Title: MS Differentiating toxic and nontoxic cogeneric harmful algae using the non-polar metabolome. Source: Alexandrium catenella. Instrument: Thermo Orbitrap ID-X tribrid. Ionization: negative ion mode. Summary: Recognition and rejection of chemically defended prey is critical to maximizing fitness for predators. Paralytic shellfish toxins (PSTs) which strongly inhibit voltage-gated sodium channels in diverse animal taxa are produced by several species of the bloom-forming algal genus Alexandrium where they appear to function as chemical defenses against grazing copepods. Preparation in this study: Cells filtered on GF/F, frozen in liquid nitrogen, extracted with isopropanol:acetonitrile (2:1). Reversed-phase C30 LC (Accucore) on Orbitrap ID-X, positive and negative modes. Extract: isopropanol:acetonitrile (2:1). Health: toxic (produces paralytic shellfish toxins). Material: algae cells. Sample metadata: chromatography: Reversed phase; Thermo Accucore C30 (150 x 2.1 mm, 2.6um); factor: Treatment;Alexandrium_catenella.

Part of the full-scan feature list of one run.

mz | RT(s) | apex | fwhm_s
229.091 | 55 | 1.5e5 | 7
259.817 | 55 | 1.4e5 | 7
389.197 | 55 | 1.4e5 | 6
317.139 | 55 | 1.4e5 | 10
221.889 | 55 | 1.3e5 | 5
331.122 | 55 | 1.2e5 | 9
247.134 | 55 | 1.1e5 | 6
348.110 | 55 | 1.1e5 | 6
735.344 | 55 | 1.0e5 | 7
494.013 | 55 | 9.8e4 | 5
355.176 | 55 | 9.7e4 | 8
561.247 | 55 | 9.0e4 | 9
412.967 | 55 | 9.0e4 | 6
163.840 | 55 | 5.0e5 | 6
255.823 | 55 | 4.1e5 | 7
257.820 | 55 | 3.6e5 | 8
1103.679 | 55 | 2.5e5 | 3
1079.747 | 55 | 1.4e5 | 6
163.897 | 55 | 1.4e5 | 12
548.006 | 55 | 1.3e5 | 6
227.129 | 55 | 1.2e5 | 7
724.342 | 55 | 1.2e5 | 7
713.310 | 55 | 1.2e5 | 5
341.160 | 55 | 1.1e5 | 8
183.103 | 55 | 1.1e5 | 6
467.997 | 55 | 1.1e5 | 4
269.140 | 55 | 1.1e5 | 6
439.198 | 55 | 1.0e5 | 8
368.976 | 55 | 1.0e5 | 6
165.837 | 56 | 5.0e5 | 9
399.166 | 56 | 4.2e5 | 8
246.960 | 56 | 1.5e5 | 12
281.140 | 56 | 1.2e5 | 11
465.214 | 56 | 1.1e5 | 8
1068.706 | 56 | 2.2e5 | 4
167.834 | 56 | 2.0e5 | 9
398.182 | 56 | 1.8e5 | 8
755.329 | 56 | 1.6e5 | 18
189.008 | 56 | 1.5e5 | 7
464.119 | 56 | 1.5e5 | 8
415.161 | 56 | 1.5e5 | 8
745.300 | 56 | 1.2e5 | 7
307.122 | 56 | 1.1e5 | 5
496.010 | 56 | 1.1e5 | 3
411.181 | 56 | 9.9e4 | 8
221.082 | 57 | 5.3e5 | 6
301.120 | 57 | 2.3e5 | 11
441.177 | 57 | 1.3e5 | 7
321.171 | 57 | 1.1e5 | 13
513.144 | 57 | 9.0e4 | 4
297.138 | 57 | 9.0e4 | 4
707.344 | 57 | 3.9e5 | 22
269.122 | 57 | 3.3e5 | 6
373.150 | 57 | 3.1e5 | 7
221.131 | 57 | 2.8e5 | 5
159.975 | 57 | 2.6e5 | 28
571.276 | 57 | 2.1e5 | 7
287.105 | 57 | 1.3e5 | 14
501.196 | 57 | 1.2e5 | 8
465.227 | 57 | 9.9e4 | 7
510.110 | 58 | 2.3e5 | 4
587.270 | 58 | 2.0e5 | 9
475.219 | 58 | 1.6e5 | 7
975.488 | 58 | 1.5e5 | 17
287.096 | 58 | 9.7e4 | 6
415.176 | 58 | 9.5e4 | 11
371.186 | 58 | 9.2e4 | 14
156.981 | 59 | 1.1e5 | 17
235.134 | 59 | 2.4e5 | 8
327.145 | 59 | 2.1e5 | 14
659.322 | 59 | 1.5e5 | 15
820.519 | 59 | 1.4e5 | 6
529.155 | 59 | 1.1e5 | 7
269.130 | 59 | 9.2e4 | 7
249.153 | 60 | 2.4e5 | 6
282.135 | 60 | 1.9e5 | 8
468.971 | 60 | 1.5e5 | 5
301.145 | 60 | 1.4e5 | 12
1550.033 | 60 | 1.2e5 | 8
270.208 | 60 | 9.5e4 | 6
347.153 | 60 | 9.3e4 | 9
182.987 | 61 | 2.2e5 | 6
285.117 | 61 | 1.5e5 | 9
418.974 | 61 | 3.7e5 | 11
297.125 | 61 | 3.1e5 | 8
333.171 | 61 | 2.2e5 | 12
1103.680 | 61 | 1.9e5 | 9
1273.790 | 61 | 1.8e5 | 8
632.365 | 61 | 1.8e5 | 11
717.169 | 61 | 1.1e5 | 14
437.143 | 61 | 9.5e4 | 9
1227.784 | 62 | 1.1e5 | 12
534.229 | 62 | 5.4e5 | 9
1067.702 | 62 | 4.0e5 | 10
622.359 | 62 | 2.0e5 | 13
173.926 | 62 | 2.0e5 | 33
359.222 | 62 | 1.9e5 | 8
437.201 | 62 | 1.0e5 | 10
223.134 | 63 | 1.0e5 | 9
420.251 | 64 | 2.1e5 | 9
1243.779 | 64 | 1.2e5 | 9
701.174 | 64 | 1.2e5 | 11
461.987 | 64 | 1.0e5 | 6
198.808 | 64 | 1.0e5 | 5
257.820 | 64 | 4.2e5 | 4
255.823 | 64 | 3.8e5 | 5
723.339 | 64 | 2.9e5 | 19
309.171 | 64 | 1.7e5 | 16
195.812 | 65 | 1.6e5 | 5
259.817 | 65 | 1.5e5 | 4
219.846 | 65 | 1.5e5 | 6
221.843 | 65 | 1.1e5 | 4
257.155 | 65 | 2.8e5 | 8
351.181 | 65 | 1.8e5 | 9
535.232 | 65 | 1.4e5 | 6
488.239 | 65 | 1.4e5 | 8
374.245 | 65 | 1.2e5 | 7
407.169 | 66 | 1.8e5 | 7
373.202 | 66 | 1.7e5 | 11
638.354 | 66 | 1.4e5 | 16
739.370 | 66 | 1.2e5 | 19
239.144 | 66 | 1.2e5 | 8
468.971 | 66 | 1.7e5 | 6
387.286 | 66 | 1.5e5 | 7
629.152 | 66 | 1.1e5 | 13
236.106 | 66 | 9.6e4 | 7
295.137 | 67 | 9.7e4 | 9
821.321 | 67 | 9.1e4 | 17
512.961 | 67 | 5.5e5 | 7
395.244 | 68 | 1.2e5 | 6
239.129 | 69 | 2.3e5 | 7
574.038 | 69 | 2.2e5 | 7
283.138 | 69 | 1.4e5 | 10
291.161 | 69 | 1.1e5 | 6
441.192 | 69 | 1.0e5 | 9
195.139 | 69 | 9.6e4 | 8
267.114 | 69 | 1.6e5 | 7
546.021 | 69 | 1.3e5 | 8
720.343 | 70 | 1.9e5 | 7
309.153 | 70 | 3.1e5 | 12
242.083 | 70 | 2.8e5 | 8
525.239 | 70 | 1.2e5 | 4
275.166 | 70 | 1.2e5 | 9
170.833 | 71 | 5.3e5 | 19
421.155 | 71 | 4.9e5 | 8
548.019 | 71 | 1.3e5 | 8
545.163 | 71 | 1.5e5 | 6
303.160 | 71 | 1.4e5 | 19
441.192 | 71 | 9.9e4 | 4
672.331 | 71 | 9.4e4 | 6
399.158 | 72 | 1.2e5 | 8
1100.713 | 72 | 1.1e5 | 6
1098.717 | 73 | 2.4e5 | 6
785.321 | 74 | 2.8e5 | 8
1051.707 | 74 | 2.2e5 | 5
590.250 | 74 | 2.0e5 | 8
831.312 | 74 | 1.6e5 | 8
785.309 | 74 | 1.1e5 | 8
671.328 | 74 | 2.7e5 | 8
723.375 | 74 | 2.1e5 | 11
699.158 | 74 | 2.1e5 | 14
305.176 | 74 | 1.1e5 | 6
847.292 | 74 | 9.2e4 | 8
263.166 | 75 | 2.4e5 | 8
360.275 | 75 | 1.5e5 | 8
359.222 | 75 | 1.3e5 | 14
357.207 | 75 | 1.2e5 | 13
1391.686 | 75 | 1.2e5 | 4
313.239 | 75 | 9.2e4 | 12
1115.705 | 75 | 3.7e5 | 4
249.150 | 75 | 2.6e5 | 7
1103.679 | 76 | 1.4e5 | 6
379.195 | 76 | 1.4e5 | 10
392.161 | 76 | 1.3e5 | 8
787.325 | 76 | 1.3e5 | 9
1070.703 | 76 | 1.1e5 | 6
395.199 | 76 | 1.0e5 | 7
969.489 | 76 | 9.9e4 | 5
711.318 | 76 | 2.3e5 | 8
174.829 | 76 | 1.5e5 | 15
477.175 | 77 | 1.3e5 | 10
168.836 | 78 | 3.7e5 | 22
760.219 | 78 | 1.2e5 | 12
849.308 | 78 | 9.8e4 | 7
170.833 | 79 | 5.0e5 | 9
172.830 | 79 | 3.0e5 | 28
172.832 | 79 | 1.4e5 | 22
833.328 | 79 | 2.2e5 | 7
518.968 | 79 | 2.1e5 | 6
509.332 | 79 | 1.7e5 | 8
551.255 | 79 | 1.5e5 | 10
504.319 | 79 | 1.2e5 | 4
557.263 | 79 | 1.1e5 | 10
939.499 | 79 | 9.1e4 | 6
787.337 | 80 | 3.9e5 | 8
673.344 | 80 | 3.3e5 | 8
759.216 | 80 | 2.8e5 | 13
971.505 | 80 | 2.4e5 | 7
712.321 | 80 | 9.3e4 | 8
293.140 | 80 | 1.7e5 | 8
554.333 | 80 | 1.5e5 | 8
1393.702 | 80 | 9.0e4 | 8
239.068 | 81 | 2.9e5 | 8
775.431 | 81 | 1.7e5 | 4
670.117 | 81 | 2.2e5 | 9
510.280 | 82 | 2.2e5 | 2
1229.633 | 82 | 1.3e5 | 4
528.258 | 82 | 2.4e5 | 9
671.263 | 82 | 1.7e5 | 4
667.264 | 82 | 1.3e5 | 7
685.239 | 83 | 1.3e5 | 8
373.202 | 84 | 2.2e5 | 11
699.195 | 84 | 1.2e5 | 13
493.227 | 84 | 1.4e5 | 7
833.402 | 84 | 1.2e5 | 9
610.286 | 84 | 1.1e5 | 8
1037.536 | 84 | 8.9e4 | 4
1055.536 | 85 | 1.7e5 | 7
627.211 | 85 | 1.3e5 | 8
652.297 | 85 | 1.1e5 | 8
407.153 | 86 | 1.6e5 | 6
413.182 | 86 | 1.3e5 | 11
277.145 | 86 | 5.6e5 | 8
645.343 | 86 | 3.3e5 | 14
819.457 | 86 | 1.4e5 | 5
273.187 | 86 | 1.1e5 | 7
1016.617 | 87 | 2.8e5 | 9
1087.684 | 87 | 1.3e5 | 7
293.213 | 87 | 1.2e5 | 8
1019.559 | 87 | 1.1e5 | 7
303.197 | 87 | 1.0e5 | 7
253.093 | 87 | 9.9e4 | 7
212.911 | 87 | 9.8e4 | 13
747.371 | 87 | 3.2e5 | 7
558.327 | 87 | 1.3e5 | 8
1363.883 | 87 | 1.1e5 | 4
1051.707 | 88 | 4.6e5 | 7
323.168 | 88 | 2.4e5 | 11
355.168 | 88 | 1.9e5 | 7
568.963 | 88 | 1.2e5 | 8
200.859 | 88 | 1.1e5 | 19
635.214 | 88 | 1.1e5 | 9
153.868 | 88 | 9.4e4 | 5
315.254 | 89 | 1.2e5 | 8
735.336 | 90 | 1.4e5 | 7
721.365 | 90 | 1.0e5 | 8
1011.536 | 90 | 9.5e4 | 7
314.168 | 90 | 1.6e5 | 9
279.164 | 90 | 1.5e5 | 9
231.932 | 90 | 1.4e5 | 3
469.162 | 90 | 1.0e5 | 5
549.266 | 91 | 1.6e5 | 7
478.272 | 91 | 1.2e5 | 6
574.286 | 91 | 1.0e5 | 8
551.195 | 91 | 9.4e4 | 13
580.349 | 91 | 4.0e5 | 8
823.467 | 91 | 3.4e5 | 6
671.274 | 91 | 3.3e5 | 7
233.155 | 91 | 1.6e5 | 7
379.156 | 91 | 1.1e5 | 9
536.233 | 91 | 1.1e5 | 6
671.200 | 91 | 9.0e4 | 10
697.251 | 91 | 8.9e4 | 11
422.255 | 92 | 2.4e5 | 7
511.292 | 92 | 1.5e5 | 7
1206.701 | 92 | 1.0e5 | 6
623.344 | 92 | 9.2e4 | 7
547.269 | 92 | 5.0e5 | 7
291.161 | 92 | 1.9e5 | 7
464.220 | 92 | 1.8e5 | 11
312.168 | 92 | 1.2e5 | 9
412.226 | 92 | 9.8e4 | 7
643.289 | 92 | 9.7e4 | 7
671.349 | 93 | 3.4e5 | 8
1018.632 | 93 | 3.0e5 | 6
688.425 | 93 | 1.5e5 | 6
751.406 | 93 | 1.3e5 | 24
405.228 | 93 | 1.2e5 | 8
376.249 | 93 | 1.1e5 | 7
639.173 | 93 | 9.4e4 | 7
490.243 | 94 | 2.2e5 | 6
556.349 | 94 | 1.4e5 | 8
636.291 | 94 | 1.3e5 | 7
1233.840 | 94 | 9.8e4 | 4
574.320 | 95 | 4.5e5 | 8
620.313 | 95 | 1.6e5 | 8
401.255 | 95 | 1.5e5 | 7
560.343 | 95 | 1.5e5 | 8
173.436 | 95 | 1.1e5 | 5
1429.006 | 95 | 1.0e5 | 4
1088.621 | 95 | 9.9e4 | 6
496.306 | 95 | 5.7e5 | 7
1067.701 | 95 | 1.8e5 | 7
1025.479 | 96 | 1.2e5 | 10
341.212 | 96 | 1.1e5 | 9
786.520 | 96 | 9.4e4 | 7
479.212 | 96 | 1.5e5 | 11
881.418 | 96 | 1.0e5 | 6
194.989 | 96 | 1.0e5 | 26
481.258 | 96 | 9.1e4 | 8
162.982 | 96 | 8.9e4 | 19
437.023 | 97 | 1.1e5 | 19
353.200 | 97 | 4.9e5 | 8
618.960 | 98 | 1.8e5 | 4
226.995 | 98 | 1.4e5 | 6
477.271 | 98 | 1.4e5 | 6
1051.707 | 98 | 3.6e5 | 4
580.271 | 98 | 1.3e5 | 6
337.029 | 99 | 9.5e4 | 11
421.227 | 100 | 5.3e5 | 9
566.354 | 100 | 3.0e5 | 8
618.960 | 100 | 2.6e5 | 3
466.295 | 101 | 3.4e5 | 7
249.150 | 101 | 1.6e5 | 7
844.594 | 101 | 9.0e4 | 7
534.283 | 101 | 1.6e5 | 7
291.008 | 101 | 1.4e5 | 63
468.292 | 101 | 1.1e5 | 8
574.287 | 101 | 9.4e4 | 8
397.227 | 102 | 3.8e5 | 7
612.330 | 102 | 1.9e5 | 7
720.345 | 102 | 1.6e5 | 9
563.256 | 102 | 1.2e5 | 6
391.001 | 102 | 1.2e5 | 38
736.323 | 102 | 1.0e5 | 9
546.332 | 102 | 9.7e4 | 4
862.413 | 102 | 9.3e4 | 24
411.254 | 102 | 9.2e4 | 6
397.238 | 102 | 2.5e5 | 7
771.381 | 102 | 1.3e5 | 7
192.989 | 102 | 1.2e5 | 27
575.280 | 102 | 9.7e4 | 6
365.248 | 103 | 4.5e5 | 6
413.270 | 103 | 1.3e5 | 4
788.975 | 103 | 1.3e5 | 5
546.345 | 103 | 5.0e5 | 7
674.352 | 103 | 4.9e5 | 8
562.253 | 103 | 3.6e5 | 6
1144.680 | 103 | 2.6e5 | 6
441.253 | 103 | 1.9e5 | 7
435.007 | 103 | 1.0e5 | 16
537.308 | 104 | 9.6e4 | 6
573.283 | 105 | 3.1e5 | 7
697.290 | 105 | 2.5e5 | 7
357.207 | 105 | 2.5e5 | 6
863.499 | 105 | 2.5e5 | 4
234.150 | 105 | 5.5e5 | 4
337.184 | 105 | 1.2e5 | 12
577.301 | 106 | 3.5e5 | 7
666.386 | 106 | 2.9e5 | 7
559.312 | 106 | 2.2e5 | 5
651.376 | 106 | 9.1e4 | 6
353.215 | 106 | 9.1e4 | 7
297.244 | 106 | 3.8e5 | 6
642.386 | 106 | 1.3e5 | 7
485.280 | 106 | 1.1e5 | 7
250.145 | 107 | 3.7e5 | 6
162.839 | 107 | 2.4e5 | 2
201.802 | 107 | 2.0e5 | 2
160.842 | 107 | 1.8e5 | 2
341.004 | 107 | 1.6e5 | 81
717.349 | 107 | 1.3e5 | 7
153.868 | 107 | 1.2e5 | 6
971.535 | 107 | 1.2e5 | 6
321.814 | 107 | 1.0e5 | 3
319.817 | 107 | 9.4e4 | 2
393.172 | 107 | 2.0e5 | 5
172.830 | 107 | 1.9e5 | 5
155.865 | 107 | 9.4e4 | 8
1053.510 | 108 | 1.5e5 | 10
475.263 | 108 | 1.0e5 | 7
691.349 | 108 | 5.3e5 | 10
383.259 | 108 | 3.5e5 | 6
170.833 | 108 | 3.3e5 | 4
805.326 | 108 | 2.8e5 | 11
481.258 | 108 | 2.2e5 | 7
520.350 | 108 | 2.0e5 | 4
174.829 | 108 | 9.6e4 | 3
519.027 | 108 | 9.3e4 | 30
515.016 | 108 | 9.0e4 | 12
340.203 | 109 | 4.6e5 | 4
168.836 | 109 | 2.1e5 | 6
200.859 | 109 | 1.6e5 | 7
731.365 | 109 | 1.3e5 | 6
741.260 | 109 | 1.2e5 | 4
1023.518 | 109 | 9.5e4 | 14
743.257 | 109 | 8.9e4 | 7
571.288 | 110 | 2.7e5 | 5
355.019 | 110 | 1.5e5 | 51
1021.502 | 110 | 1.2e5 | 24
358.994 | 110 | 1.2e5 | 36
858.437 | 110 | 1.1e5 | 9
367.216 | 110 | 9.6e4 | 4
341.269 | 110 | 9.5e4 | 5
507.274 | 110 | 3.9e5 | 5
806.329 | 110 | 1.4e5 | 9
1054.514 | 110 | 9.7e4 | 16
564.375 | 111 | 3.8e5 | 6
861.410 | 111 | 2.3e5 | 20
671.200 | 111 | 1.8e5 | 6
